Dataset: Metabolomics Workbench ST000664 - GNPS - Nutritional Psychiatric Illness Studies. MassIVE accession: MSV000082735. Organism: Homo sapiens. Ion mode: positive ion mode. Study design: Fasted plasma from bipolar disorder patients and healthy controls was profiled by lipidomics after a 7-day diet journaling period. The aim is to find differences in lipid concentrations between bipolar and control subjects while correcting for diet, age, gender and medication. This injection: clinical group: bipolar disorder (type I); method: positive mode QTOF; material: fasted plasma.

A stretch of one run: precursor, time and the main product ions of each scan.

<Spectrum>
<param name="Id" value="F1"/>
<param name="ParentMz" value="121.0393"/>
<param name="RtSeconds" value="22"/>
<mz>93.0400 66.0314 61.0390 52.0171 61.0627</mz>
<intensity>999 259 29 12 10</intensity>
</Spectrum>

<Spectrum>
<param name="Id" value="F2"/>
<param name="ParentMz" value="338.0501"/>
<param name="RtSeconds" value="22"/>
<mz>177.0430 179.0393 88.0675 214.8361 195.9987 174.0177 73.0345 174.8518</mz>
<intensity>999 905 207 138 132 83 54 42</intensity>
</Spectrum>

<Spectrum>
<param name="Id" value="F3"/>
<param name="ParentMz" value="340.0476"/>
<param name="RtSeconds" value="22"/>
<mz>323.0972 179.0381 279.1127 286.7711 176.0679 322.1227 112.8985 114.8936 176.0145 88.0645 165.9841 90.0627 176.0248 71.0407</mz>
<intensity>999 400 337 295 207 165 146 79 73 69 47 35 24 15</intensity>
</Spectrum>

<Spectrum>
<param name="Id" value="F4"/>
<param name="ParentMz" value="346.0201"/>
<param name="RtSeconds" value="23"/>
<mz>346.0211 302.0293 284.0209 263.9279 186.9505 258.0368 115.1250 242.0037 141.1037 172.9910 328.0121 290.7744 154.0258 112.0981 80.9475 196.0540 180.0046 168.0113 72.0851 286.0014 124.9664 263.9803 212.0370 196.0036 186.0504 70.0639 214.0481 114.9996 104.9960 328.0013 194.0180 171.0211 112.8927 96.9181</mz>
<intensity>999 169 118 115 112 97 67 55 52 43 30 28 26 26 24 23 22 21 19 18 18 18 16 15 15 14 12 12 11 10 8 7 6 5</intensity>
</Spectrum>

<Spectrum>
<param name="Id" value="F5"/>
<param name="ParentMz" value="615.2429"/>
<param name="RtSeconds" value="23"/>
<mz>615.2411 597.2337 292.8741 434.8389 294.8757 315.1343 516.6758 112.8964 516.8367 114.8923 136.9405 270.8275 286.9695 532.8184 320.7142 532.9822 294.9336 516.8533 268.8314 255.1137 278.8989 287.1386 186.9929 542.2286 236.9170 392.9017 276.8991 299.1391 360.9571 368.8562 336.8914 218.9414 316.9194 284.9667 450.9952 516.8963</mz>
<intensity>999 433 315 237 220 175 171 154 148 126 124 117 104 99 95 92 91 90 89 81 80 79 72 72 71 70 69 69 63 59 57 56 55 52 52 50</intensity>
</Spectrum>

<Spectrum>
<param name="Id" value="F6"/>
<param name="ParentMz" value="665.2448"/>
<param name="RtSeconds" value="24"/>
<mz>665.2523 647.2330 315.1350 566.7635 529.2103 333.1100 292.8767 136.9396 443.1432 605.2355 304.9607 294.8742 528.1982 566.9274 484.9482 316.9233 605.1306 318.9243 220.9473 482.9296 627.2303 500.8937 468.7882 508.7763 320.9164 402.9197 222.9931 390.8615 138.9394 484.9694 468.7721 466.7965 234.9200 604.9432 114.8934 548.7916</mz>
<intensity>999 354 323 289 190 183 182 173 164 161 160 142 136 133 130 117 113 110 106 101 99 95 92 89 82 79 78 78 76 72 71 71 68 65 63 61</intensity>
</Spectrum>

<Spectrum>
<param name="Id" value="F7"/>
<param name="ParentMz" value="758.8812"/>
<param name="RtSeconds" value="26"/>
<mz>758.8862 316.9219 578.9044 480.9273 300.9474 496.9012 398.9229 218.9439 660.9045 562.9249 594.8803 234.9171 136.9407 562.7622 332.8947 464.9524 292.8780 414.8944 578.7320 308.8491 660.7449 382.9480 464.7848 284.9759 284.8075 480.7494 112.8959 390.8427 512.8714 676.8865 366.8059 210.8716 528.8404 698.7563 268.8273 315.9103</mz>
<intensity>999 792 782 667 487 418 342 329 329 263 238 226 216 190 151 118 116 114 109 108 94 90 87 72 67 53 50 46 46 43 41 33 32 29 28 22</intensity>
</Spectrum>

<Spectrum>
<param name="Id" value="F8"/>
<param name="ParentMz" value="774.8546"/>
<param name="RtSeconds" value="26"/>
<mz>774.8548 316.9212 594.8774 496.9025 578.9054 676.8828 480.9293 398.9215 414.8978 332.8937 300.9465 218.9437 234.9157 136.9404 610.8616 512.8745 578.7381 308.8472 602.7791 382.9541 382.7718 578.7701 692.8571 714.8093 480.7607 676.6925 430.8753 294.8711 578.7176 284.8034 480.7795 308.8581 512.9072 676.7200 284.9688 616.8206</mz>
<intensity>999 754 607 519 442 361 253 241 211 210 209 206 205 151 112 112 45 32 31 31 26 25 22 17 16 15 15 15 14 14 13 12 11 10 10 10</intensity>
</Spectrum>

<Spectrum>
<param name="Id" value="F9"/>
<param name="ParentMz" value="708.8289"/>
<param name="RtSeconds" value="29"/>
<mz>610.8495 512.8747 234.9155 316.9212 332.8916 414.8936 218.9424 136.9408 528.8575 428.9437 626.8555 610.7483 528.8361 425.1420 430.8662 426.1364 425.1231 176.8695 354.8759</mz>
<intensity>999 684 584 537 520 291 276 172 120 83 61 60 56 50 33 33 33 32 15</intensity>
</Spectrum>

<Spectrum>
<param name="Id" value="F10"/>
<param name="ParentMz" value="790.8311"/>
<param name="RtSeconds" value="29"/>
<mz>316.9241 692.8454 610.8488 790.8304 594.8839 332.8957 692.8883 414.8995 730.8150 234.9148 496.9041 136.9400 512.8827 692.7567 512.8512 398.9183 218.9466 388.1783 387.1661 387.1744 692.7954 610.7605 594.7939 223.0237 414.9273 632.7626 594.8622 176.8723 512.9047 425.1333</mz>
<intensity>999 931 926 682 616 604 569 540 531 522 431 422 378 310 267 235 189 116 116 116 103 97 96 88 80 74 72 52 44 40</intensity>
</Spectrum>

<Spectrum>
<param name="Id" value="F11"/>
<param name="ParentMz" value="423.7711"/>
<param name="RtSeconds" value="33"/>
<mz>378.2667 347.0297 346.0251 377.2588 377.2814 304.2007 294.1896 276.1759 210.1381</mz>
<intensity>999 160 153 147 60 54 53 51 30</intensity>
</Spectrum>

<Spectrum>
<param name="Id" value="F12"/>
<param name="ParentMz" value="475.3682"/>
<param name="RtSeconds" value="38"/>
<mz>475.3630 376.2599 100.1129 59.0625 473.8421 415.2029 302.1910 292.2003 88.0783 293.1850 375.0909 209.1305 358.2498 83.0871</mz>
<intensity>999 810 79 64 24 19 15 13 11 10 10 10 9 9</intensity>
</Spectrum>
